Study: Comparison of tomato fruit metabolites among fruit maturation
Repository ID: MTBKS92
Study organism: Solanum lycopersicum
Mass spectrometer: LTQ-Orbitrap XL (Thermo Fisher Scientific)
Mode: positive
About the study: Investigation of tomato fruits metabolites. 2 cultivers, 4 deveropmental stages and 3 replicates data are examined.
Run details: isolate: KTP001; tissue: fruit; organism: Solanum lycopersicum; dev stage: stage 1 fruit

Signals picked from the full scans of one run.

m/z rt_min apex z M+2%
190.062 5.72 4.6e4 - -
190.058 5.72 4.5e4 - -
190.042 5.72 4.5e4 - -
447.134 5.72 4.0e4 - -
190.038 5.72 3.9e4 - -
578.226 5.72 3.8e4 - -
578.171 5.72 3.2e4 - -
199.170 5.72 3.2e4 - -
198.388 5.72 3.1e4 - -
221.092 5.72 3.0e4 - -
305.022 5.74 5.6e4 - -
227.079 5.74 3.6e4 - -
170.060 5.74 3.0e4 - -
144.081 5.76 6.6e4 - -
327.085 5.76 6.0e4 - -
577.936 5.76 4.8e4 - -
577.965 5.76 4.1e4 - -
577.948 5.76 3.5e4 - -
205.113 5.78 3.6e4 - -
577.854 5.78 3.4e4 - -
577.878 5.78 3.2e4 - -
188.084 5.78 3.0e4 - -
206.094 5.80 1.2e5 1 -
188.065 5.80 8.7e4 - -
463.106 5.80 3.9e4 - -
577.997 5.80 3.5e4 - -
578.034 5.80 3.5e4 - -
411.194 5.80 3.3e4 - -
198.395 5.80 3.1e4 - -
190.088 5.80 2.9e4 - -
159.092 5.82 9.3e4 - -
205.106 5.82 8.4e4 3 -
205.104 5.82 7.3e4 3 -
188.078 5.82 6.5e4 - -
205.111 5.82 5.5e4 - -
205.083 5.82 5.4e4 - -
188.059 5.82 4.8e4 - -
146.053 5.82 4.8e4 - -
132.081 5.82 4.7e4 - -
205.074 5.82 4.6e4 - -
188.051 5.82 4.0e4 - -
205.119 5.82 4.0e4 - -
188.090 5.82 3.6e4 - -
130.065 5.82 3.6e4 - -
577.979 5.82 3.3e4 - -
577.956 5.82 3.1e4 - -
578.096 5.82 2.9e4 - -
327.071 5.84 6.7e4 - -
577.908 5.84 3.0e4 - -
578.137 5.86 4.2e4 - -
146.054 5.86 4.1e4 - -
578.084 5.88 3.9e4 - -
578.174 5.88 3.1e4 - -
327.065 5.92 5.8e4 - -
327.074 5.97 5.1e4 - -
235.184 6.00 4.1e4 - -
261.144 6.00 3.7e4 - -
327.078 6.05 4.1e4 - -
190.064 6.05 2.9e4 - -
578.126 6.08 2.9e4 - -
187.097 6.11 5.9e4 - -
230.033 6.11 5.5e4 - -
384.059 6.11 4.0e4 - -
208.153 6.11 3.8e4 - -
811.418 6.14 4.0e4 - -
578.293 6.14 3.6e4 - -
199.177 6.20 5.6e4 - -
110.009 6.20 2.9e4 - -
327.050 6.23 4.9e4 - -
578.201 6.23 3.4e4 - -
199.180 6.26 1.0e5 - -
578.307 6.26 3.1e4 - -
327.071 6.29 4.7e4 - -
578.267 6.29 3.9e4 - -
165.167 6.32 5.2e4 - -
156.654 6.35 7.8e4 2 -
148.141 6.35 4.4e4 - -
329.327 6.39 3.2e4 - -
327.085 6.42 4.6e4 - -
577.967 6.57 3.1e4 - -
199.180 6.60 7.9e4 - -
248.186 6.60 3.9e4 - -
578.406 6.65 3.3e4 - -
405.176 6.67 3.1e4 - -
327.072 6.70 5.2e4 - -
327.064 6.72 5.1e4 - -
327.067 6.80 4.2e4 - -
578.227 6.80 2.9e4 - -
225.112 6.82 6.0e4 - -
207.102 6.82 4.8e4 - -
422.202 6.85 1.4e5 - -
234.134 6.85 5.0e4 - -
318.155 6.90 4.6e4 - -
136.062 6.93 4.6e4 - -
578.335 6.93 3.2e4 - -
327.078 6.99 4.5e4 - -
199.181 7.05 8.0e4 - -
180.102 7.12 5.8e4 - -
325.092 7.18 4.0e4 - -
327.073 7.18 3.3e4 - -
199.181 7.21 6.1e4 - -
327.070 7.24 4.4e4 - -
139.039 7.24 3.8e4 - -
292.212 7.27 3.0e4 - -
327.079 7.30 4.1e4 - -
309.144 7.30 3.1e4 - -
327.090 7.40 4.1e4 - -
578.150 7.40 3.0e4 - -
346.132 7.43 6.0e4 - -
327.085 7.46 4.1e4 - -
578.258 7.46 3.1e4 - -
578.233 7.46 3.0e4 - -
181.050 7.46 2.9e4 - -
217.155 7.52 9.0e4 - -
401.114 7.52 6.5e4 - -
578.074 7.52 3.0e4 3 -
145.050 7.55 2.1e5 - -
578.113 7.58 3.4e4 - -
248.113 7.58 3.1e4 - -
631.198 7.64 1.2e5 1 -
469.145 7.64 5.1e4 - -
327.088 7.64 4.7e4 - -
282.155 7.64 4.4e4 - -
295.139 7.67 4.2e4 - -
327.074 7.70 3.0e4 - -
577.877 7.76 3.5e4 - -
279.137 7.83 6.6e4 - -
199.184 7.83 5.1e4 - -
149.074 7.83 4.7e4 - -
199.180 7.89 7.1e4 - -
405.175 7.89 4.0e4 - -
235.144 7.89 3.7e4 - -
145.050 7.92 2.0e5 - -
372.213 7.92 1.7e5 1 -
292.212 7.92 5.4e4 1 -
578.060 7.98 3.7e4 - -
312.165 8.05 6.4e4 - -
295.139 8.08 8.2e4 - -
181.050 8.11 3.3e4 - -
199.187 8.14 5.3e4 - -
327.069 8.14 4.7e4 - -
578.188 8.14 2.9e4 - -
343.102 8.17 3.5e4 - -
266.162 8.20 1.7e5 2 -
531.318 8.23 6.4e4 1 -
577.854 8.26 3.2e4 - -
327.063 8.32 4.6e4 - -
578.044 8.32 3.3e4 - -
199.186 8.36 6.2e4 - -
503.146 8.36 6.2e4 - -
235.184 8.36 3.1e4 - -
578.078 8.39 3.3e4 - -
362.145 8.42 4.4e4 - -
271.118 8.42 3.4e4 - -
163.097 8.45 1.3e5 1 -
325.149 8.45 1.3e5 1 -
117.091 8.45 4.7e4 - -
577.948 8.45 2.9e4 - -
342.176 8.48 1.7e5 1 -
225.112 8.48 7.8e4 - -
387.165 8.48 4.2e4 - -
577.826 8.48 2.9e4 - -
207.102 8.51 5.8e4 - -
199.190 8.51 5.7e4 - -
405.175 8.51 5.4e4 - -
326.181 8.51 3.2e4 1 -
327.045 8.54 5.5e4 - -
577.855 8.61 3.5e4 - -
1101.696 8.64 3.6e4 - -
490.265 8.64 3.0e4 - -
335.134 8.67 7.3e4 1 -
327.055 8.67 5.0e4 - -
210.160 8.69 1.8e5 1 -
127.039 8.72 1.9e5 - -
460.265 8.72 3.7e4 - -
577.902 8.72 3.6e4 - -
577.918 8.72 3.3e4 - -
274.201 8.75 5.1e4 - -
390.248 8.75 3.6e4 - -
306.118 8.78 5.3e4 - -
247.133 8.78 3.7e4 - -
365.063 8.78 3.4e4 - -
182.081 8.81 5.4e4 - -
370.150 8.81 3.6e4 - -
183.031 8.81 3.6e4 - -
344.142 8.81 3.4e4 - -
147.044 8.84 2.0e5 1 -
309.097 8.84 1.1e5 1 -
327.049 8.84 4.6e4 - -
381.026 8.84 3.6e4 - -
577.874 8.84 2.9e4 - -
372.165 8.86 7.2e4 - -
349.089 8.86 7.2e4 - -
180.087 8.89 1.3e5 - -
298.212 8.89 5.7e4 - -
578.004 8.89 3.6e4 - -
163.075 8.92 9.9e4 - -
577.756 8.92 3.5e4 - -
131.049 8.92 3.2e4 - -
190.068 8.92 3.0e4 - -
